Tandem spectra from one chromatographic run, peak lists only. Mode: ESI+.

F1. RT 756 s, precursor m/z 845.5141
215.078;10000  845.514;6304  497.308;5347  809.538;5278  695.431;2272  683.435;1680  301.696;1467  335.219;1238  553.297;931  313.274;651  791.525;594  514.391;443  268.306;409

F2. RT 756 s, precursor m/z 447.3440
447.344;10000  301.698;1288  382.758;371  123.979;354  399.888;353  208.130;337  163.031;330  152.948;303  54.920;301  158.839;296  128.931;291

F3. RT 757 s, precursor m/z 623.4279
623.428;10000  313.177;1429  369.204;182  301.701;172  545.255;89  311.258;80  81.070;80  313.274;77  95.086;63  437.509;61  238.095;60  596.665;58  559.769;58

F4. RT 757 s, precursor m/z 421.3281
421.328;10000  215.252;4866  301.694;942  321.144;447  146.981;284  382.341;223  287.178;220  319.077;213  96.030;200  415.293;196

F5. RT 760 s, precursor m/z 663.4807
663.480;10000  351.214;1923  215.858;1594  215.845;726  407.240;572  301.689;323  495.267;293  313.275;248  383.140;183  205.115;127  156.838;122  573.332;114  84.084;110  537.502;108

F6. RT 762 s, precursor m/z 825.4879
789.510;10000  497.307;3267  301.688;2939  315.192;1083  533.271;1001  699.901;936  124.066;846  517.281;818  765.398;797  118.087;680  481.912;674  606.841;667  754.635;650  288.151;649

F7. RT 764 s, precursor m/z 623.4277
623.428;10000  313.177;2034  369.204;1412  301.697;502  311.257;356  473.927;309  369.134;284  517.154;270  195.230;261  266.100;260  374.378;258  217.825;257  312.012;246  328.185;243

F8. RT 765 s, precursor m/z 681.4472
645.470;10000  681.442;5308  221.021;2217  531.365;1305  221.008;1292  519.365;1201  220.984;1191  643.454;636  301.698;569  221.031;534  130.921;435  655.968;408

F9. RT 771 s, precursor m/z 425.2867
425.287;10000  215.965;3938  301.703;424  301.684;375  357.148;260  213.209;205  223.263;192  99.026;182  80.889;175

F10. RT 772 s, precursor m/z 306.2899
306.290;10000  125.107;384  301.683;313  301.704;248  192.113;110

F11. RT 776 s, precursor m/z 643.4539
643.454;10000  301.701;1265  331.188;1196  546.431;338  333.204;330  532.254;315  373.806;311  429.081;311  430.502;295  172.879;294  125.854;280  103.054;263

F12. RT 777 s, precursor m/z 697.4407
697.441;10000  661.464;2263  301.687;2080  301.708;732  546.582;502  533.384;463  520.172;432  123.973;408  271.273;397  340.877;381  555.655;372  445.458;369  125.985;367  437.124;366

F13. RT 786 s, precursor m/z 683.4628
647.485;10000  507.365;5464  547.395;2935  221.009;1388  335.218;986  645.468;489  301.688;464  391.245;403

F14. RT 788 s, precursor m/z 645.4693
645.470;10000  215.248;6343  333.202;1287  301.698;1038  215.261;1017  335.219;503  389.230;463  559.555;413  255.140;329  568.986;317  464.876;312  156.827;301  456.955;283  217.826;282

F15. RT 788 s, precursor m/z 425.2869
425.287;10000  301.697;594  93.073;231  171.158;229  232.779;225  142.070;219  359.210;217  92.030;212  220.860;208  406.499;202

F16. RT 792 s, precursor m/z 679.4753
679.470;10000  221.003;3188  220.990;2094  301.692;1238  367.246;1074  220.983;866  363.736;591  270.053;576  108.860;569  56.996;537  54.999;520

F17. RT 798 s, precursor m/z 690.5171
482.456;10000  690.521;8691  500.467;3762  221.008;3240  284.295;2489  266.283;2372  301.692;1068  464.445;904  216.195;870  221.018;686  266.270;592  587.911;573  310.163;553  320.708;552

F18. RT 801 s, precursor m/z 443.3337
443.334;10000  301.684;512  301.705;278  362.206;155  415.275;152  210.227;151  73.051;139  279.114;137

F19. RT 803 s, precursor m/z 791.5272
791.525;10000  497.308;6626  535.288;2258  317.209;2196  558.613;1071  509.216;851  313.273;736  423.217;716  703.566;698  580.745;632  322.202;628  249.121;593  205.818;585  108.906;581

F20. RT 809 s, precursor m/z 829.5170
793.540;10000  603.494;7686  301.701;7524  829.514;6040  497.307;5342  268.225;2593  420.821;2367  171.027;2340  351.263;2319  220.089;2223  502.087;2192  448.207;2189  237.030;2158  82.113;2075

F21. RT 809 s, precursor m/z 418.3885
283.263;10000  215.105;4846  215.118;2469  301.695;1345

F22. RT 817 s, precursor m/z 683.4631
647.485;10000  683.461;5977  220.985;2272  507.366;1628  220.969;1381  521.380;1329  221.009;1305  220.999;1152  547.395;1124  221.019;980  335.219;722  629.472;629  533.381;616  617.671;524

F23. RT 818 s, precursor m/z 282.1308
282.131;10000  261.757;134  132.855;123  52.913;119  156.964;118  134.164;117  63.085;111  73.921;109  74.011;108  63.007;105  83.908;101  161.918;100

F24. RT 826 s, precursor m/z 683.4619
647.484;10000  683.463;6611  218.917;3210  533.381;2469  335.219;2452  218.904;2213  629.473;904  521.383;759  391.246;704  301.691;681  311.012;508  71.031;454

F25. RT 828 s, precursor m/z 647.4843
647.486;10000  301.693;2048  335.219;872  546.040;586  635.328;445  473.187;437  431.503;365  60.005;352  60.090;351  184.994;348  76.962;332  445.110;325

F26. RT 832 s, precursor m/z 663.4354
627.459;10000  495.266;1588  301.691;1255  607.392;612  551.329;526  439.204;518

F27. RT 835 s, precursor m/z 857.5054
631.490;10000  301.690;4167  319.225;2786  717.500;2671  393.260;889  857.504;856  555.135;662  626.638;652  146.863;598  503.763;579  512.270;573  181.832;567  69.986;488

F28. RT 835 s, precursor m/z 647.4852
647.485;10000  335.220;1389  507.366;762  391.243;503  301.696;472  374.371;365  71.942;276  124.040;252  318.856;252  347.142;227  379.651;223  247.018;213  58.004;209  212.258;206

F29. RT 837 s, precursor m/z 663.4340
627.459;10000  315.192;2272  495.265;1987  439.203;1499  301.698;1166  551.329;1121  607.390;1014  371.220;889  81.980;551  559.393;525  420.996;493  248.083;473  435.017;432  257.843;424

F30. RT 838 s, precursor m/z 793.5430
793.543;10000  497.308;4153  220.956;2351  220.974;2192  220.987;1962  220.998;1776  537.303;1207  301.688;1151  319.223;1016  85.029;891  221.008;889  384.972;833  616.099;801  245.210;760

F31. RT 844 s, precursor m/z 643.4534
643.454;10000  331.188;5591  220.964;1285  387.214;1002  220.992;945  221.002;613  220.980;604  220.947;518  313.273;481  287.241;329  301.702;313  397.739;267  271.103;262

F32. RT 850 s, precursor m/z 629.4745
629.474;10000  220.984;1216  220.970;1129  220.950;1065  220.995;934  301.691;650  440.453;387  203.812;380  221.005;379  282.257;378  54.991;370  301.228;365  134.858;360  77.956;341

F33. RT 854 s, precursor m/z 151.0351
110.020;10000  87.005;6743  128.019;6401  151.035;3215  100.025;2184  113.964;2120  146.030;1213  131.974;1028  77.999;980  105.004;975  123.040;857  118.035;811  96.010;698  123.081;514

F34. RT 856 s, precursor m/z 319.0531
231.995;10000  250.005;8276  255.011;6484  278.027;3154  273.021;2598  219.246;1107  213.984;820  296.037;768  237.000;614  319.054;417

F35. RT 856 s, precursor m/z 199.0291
125.003;10000  158.003;8130  176.013;5869  106.992;3794  148.018;2837  130.008;1459  199.029;1251  97.008;988

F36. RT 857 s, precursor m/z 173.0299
150.014;10000  122.019;3799  173.030;3621  132.004;1880  145.035;1079  149.940;1013  99.004;551

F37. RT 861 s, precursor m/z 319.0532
231.995;10000  250.005;8496  255.011;6304  273.021;2751  278.027;2539  218.918;874  213.984;820  296.038;457  237.000;417

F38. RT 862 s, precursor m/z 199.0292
125.003;10000  158.003;7861  176.013;5864  106.992;3733  148.018;2289  130.008;1143  97.008;1028  199.029;943  134.973;619  141.000;415  116.962;401

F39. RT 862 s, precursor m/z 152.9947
112.018;10000  89.002;4316  111.969;4207  129.979;2152  98.008;1976  152.995;1490  70.942;1181  111.985;1080  70.959;776  88.953;763  117.960;652  88.969;536  140.976;512  121.023;464

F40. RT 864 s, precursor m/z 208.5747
165.046;10000  57.071;7275  174.051;6396  188.062;3472  137.014;1437  156.040;1234  146.020;1005  197.067;831

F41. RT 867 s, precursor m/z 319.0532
231.995;10000  250.005;8569  255.011;5737  273.021;2644  278.027;1868  213.984;756  296.036;432

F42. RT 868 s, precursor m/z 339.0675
316.052;10000  84.960;8237  218.924;3918  288.058;3423  339.068;3279  334.064;2622  102.971;2080  298.042;1582  306.069;1366  218.911;812  311.074;793  315.886;739  120.981;657  301.696;633

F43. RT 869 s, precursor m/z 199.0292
125.003;10000  158.003;7290  176.013;5317  106.992;3425  148.018;1340  97.008;953  130.008;789  134.973;708  199.029;665  141.000;487  74.097;427  116.962;401

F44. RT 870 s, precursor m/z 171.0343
148.018;10000  130.008;4812  97.008;3850  120.024;2883  171.034;1240  88.953;991  89.071;720  146.961;616  128.951;442  143.040;437  78.998;436

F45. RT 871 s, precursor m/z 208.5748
165.046;10000  174.051;6895  57.071;5811  137.014;1609  188.062;1365  156.040;1154  146.020;988  197.067;432

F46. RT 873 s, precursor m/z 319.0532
231.995;10000  250.005;8970  255.011;4973  273.021;2375  278.027;1272  213.985;748

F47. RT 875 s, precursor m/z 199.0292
125.003;10000  158.003;6772  176.013;5000  106.992;3796  97.008;1096  148.018;1076  134.972;862  141.001;797  74.097;692  139.075;614  126.955;550  116.962;531  93.070;496  144.966;483

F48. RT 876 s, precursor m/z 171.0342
148.018;10000  130.008;4741  97.008;3889  120.024;2644  89.071;1009  88.953;951  146.961;905  171.034;886  128.951;746  147.965;619  78.998;488  72.045;459

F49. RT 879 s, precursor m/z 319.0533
231.995;10000  250.006;8467  255.011;4583  273.021;1857  213.985;693  278.027;609  255.138;474  213.128;447  301.143;445  268.017;437  301.688;406

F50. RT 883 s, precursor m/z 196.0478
113.964;10000  131.974;6460  57.071;4158  172.977;1527  149.961;1371  154.990;1053  72.938;928  90.948;795  164.071;540  145.001;494  125.964;467  131.951;467  126.972;413  167.972;413

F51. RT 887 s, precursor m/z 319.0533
231.995;10000  250.005;8560  255.011;4128  273.022;1620  301.144;1190  301.697;919  213.985;828  259.132;812  213.127;795  273.148;779  240.009;776  57.071;619  296.071;618  227.144;603

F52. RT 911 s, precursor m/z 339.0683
316.052;10000  84.960;6968  334.063;2800  298.041;2488  288.057;2334  102.971;1344  306.068;1246  301.694;717  183.870;494  87.889;474  296.693;464  120.981;446  128.148;444  268.106;420

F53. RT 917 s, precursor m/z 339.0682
316.052;10000  84.960;6016  334.063;2971  288.057;2407  221.211;2268  298.041;2085  102.971;1659  306.069;955  221.224;662  120.981;589  315.887;529  261.112;522  320.827;421  271.953;419

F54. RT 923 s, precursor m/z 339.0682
316.052;10000  84.960;5439  334.063;2515  288.057;1969  298.042;1940  102.971;1045  306.067;1044  301.688;1035  120.981;615  295.750;468  261.112;457

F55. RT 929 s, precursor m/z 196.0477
113.964;10000  57.071;9678  131.974;6602  172.977;3591  149.961;2649  164.070;2134  131.951;1652  190.988;1242  178.122;1240  139.069;1219  125.964;1163  167.972;1137  119.951;1035  90.948;995

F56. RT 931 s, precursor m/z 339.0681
316.052;10000  84.960;6270  334.062;2585  288.057;1915  306.068;1682  298.042;1631  102.971;1304  120.981;829  301.703;764  270.047;660  233.116;451  321.172;420

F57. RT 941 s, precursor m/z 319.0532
231.995;10000  250.006;9131  255.011;3367  301.689;2847  273.022;2126  301.143;1544  273.148;1440  57.071;1071  213.985;901  144.937;773

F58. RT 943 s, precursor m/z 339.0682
316.052;10000  84.960;6709  334.063;2659  288.057;2603  298.042;1556  102.971;1356  306.068;1064  339.069;677  120.981;645  301.690;558

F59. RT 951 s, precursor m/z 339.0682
316.052;10000  84.960;6533  334.062;3220  288.057;2827  221.208;2372  298.041;2035  306.068;1043  102.970;995  339.069;727  120.981;597  191.061;474

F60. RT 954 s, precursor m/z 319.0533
250.005;10000  231.995;9873  255.010;4583  273.021;2205  301.693;1026  301.143;947  255.055;921  57.914;746  77.927;640  124.059;634

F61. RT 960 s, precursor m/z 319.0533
217.199;10000  250.006;9619  231.995;9380  255.011;3718  273.022;1852  301.689;982  57.071;696  245.152;676  308.011;673  61.960;659  53.894;607  218.785;604  301.142;602  123.971;586

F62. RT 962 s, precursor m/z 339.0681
316.052;10000  84.960;7114  334.063;3137  288.057;2671  298.042;2350  306.068;1478  102.971;1082  120.981;673  301.698;612  276.034;401

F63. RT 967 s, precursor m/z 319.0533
231.995;10000  250.005;8369  217.991;7402  255.010;4353  273.021;1825  301.686;1099  301.142;762  301.701;683  204.096;662  237.269;630  265.965;584  53.082;577  230.276;575  199.866;562

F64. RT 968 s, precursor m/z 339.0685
316.052;10000  84.960;7905  217.206;2839  288.057;2788  217.193;2656  334.063;2483  298.042;2219  102.970;1404  301.687;805  339.067;734  306.068;615  120.981;585  321.133;479  301.704;408

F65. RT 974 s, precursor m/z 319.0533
231.995;10000  250.005;7358  255.011;3333  273.021;1984  213.985;947  301.144;884  114.938;622  126.833;560  240.183;558  80.943;535  86.067;526  93.030;471

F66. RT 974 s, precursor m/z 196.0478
113.964;10000  131.974;7559  57.071;6108  172.977;2351  149.961;2047  90.948;1311  72.938;1186  167.972;1111  131.951;948  173.032;901  119.951;865  140.951;705  164.071;696  102.949;668

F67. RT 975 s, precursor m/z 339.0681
316.052;10000  84.960;6841  334.063;2185  288.057;2043  298.042;1782  221.139;1440  102.971;1371  306.068;1366  221.153;1334  120.981;610  339.068;513

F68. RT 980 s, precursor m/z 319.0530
231.995;10000  250.005;9839  255.011;5327  273.021;2120  213.985;825  296.071;673  301.699;660  285.094;491  57.071;449  240.009;409

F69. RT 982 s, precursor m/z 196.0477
113.964;10000  57.071;9727  131.974;7817  172.977;2661  149.962;2191  72.938;1499  119.951;1108  125.964;1066  126.972;1013  167.972;986  165.995;933  136.075;894  173.032;870  131.951;832

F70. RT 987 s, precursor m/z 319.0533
250.005;10000  231.995;9478  255.011;4658  221.143;3662  273.022;2379  213.985;1183  301.695;795  201.240;625  233.258;532  109.131;527  139.092;518  247.095;501  57.895;467  204.008;450

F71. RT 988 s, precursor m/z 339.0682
316.052;10000  84.960;5981  217.195;2673  334.063;2181  288.057;1675  298.041;1644  102.971;1168  217.208;1139  306.068;946  301.688;616  316.031;509

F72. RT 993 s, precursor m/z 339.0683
316.052;10000  84.960;5869  334.064;2050  288.057;1835  102.971;1531  298.041;1433  120.981;724  306.068;692

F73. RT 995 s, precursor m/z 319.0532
231.995;10000  250.006;8110  255.011;4158  221.261;3835  273.022;2200  213.985;831  301.144;699  149.961;611  301.690;593  67.992;537  110.145;518  267.904;498  97.905;498  287.126;459

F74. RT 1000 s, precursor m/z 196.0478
113.964;10000  57.071;7393  131.974;7012  172.978;2793  149.962;2428  154.990;1227  72.938;1178  167.972;919  190.988;919  90.948;862  125.964;861  136.076;839  144.982;723  119.951;695

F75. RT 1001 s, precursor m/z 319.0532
231.995;10000  250.006;8940  255.011;3735  273.021;2656  301.699;752  213.985;751  140.016;732  220.064;589  229.118;558  301.179;553  59.940;528  124.118;523

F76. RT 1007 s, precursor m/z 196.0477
113.964;10000  131.974;7949  57.071;6758  172.977;2681  149.961;1713  119.951;1234  72.938;1167  164.070;1078  144.982;1056  177.967;1001  126.972;901  173.032;870  154.990;852  90.948;844

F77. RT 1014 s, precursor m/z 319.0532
231.995;10000  250.006;6030  255.010;3599  221.129;2145  221.142;1654  273.022;1388  301.691;764  301.144;759  213.984;660  57.071;600  109.849;494  147.864;482

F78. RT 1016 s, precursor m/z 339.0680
316.052;10000  84.960;5645  288.057;2754  220.160;2656  334.063;1862  298.042;1477  306.068;1276  102.971;1260  120.981;406

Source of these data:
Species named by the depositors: Synechococcus and Environmental
Instrument: Q-Exactive HF
Preparation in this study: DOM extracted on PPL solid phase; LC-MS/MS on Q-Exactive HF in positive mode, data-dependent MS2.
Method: Q-Exactive HF, positive mode, MS2
Dataset: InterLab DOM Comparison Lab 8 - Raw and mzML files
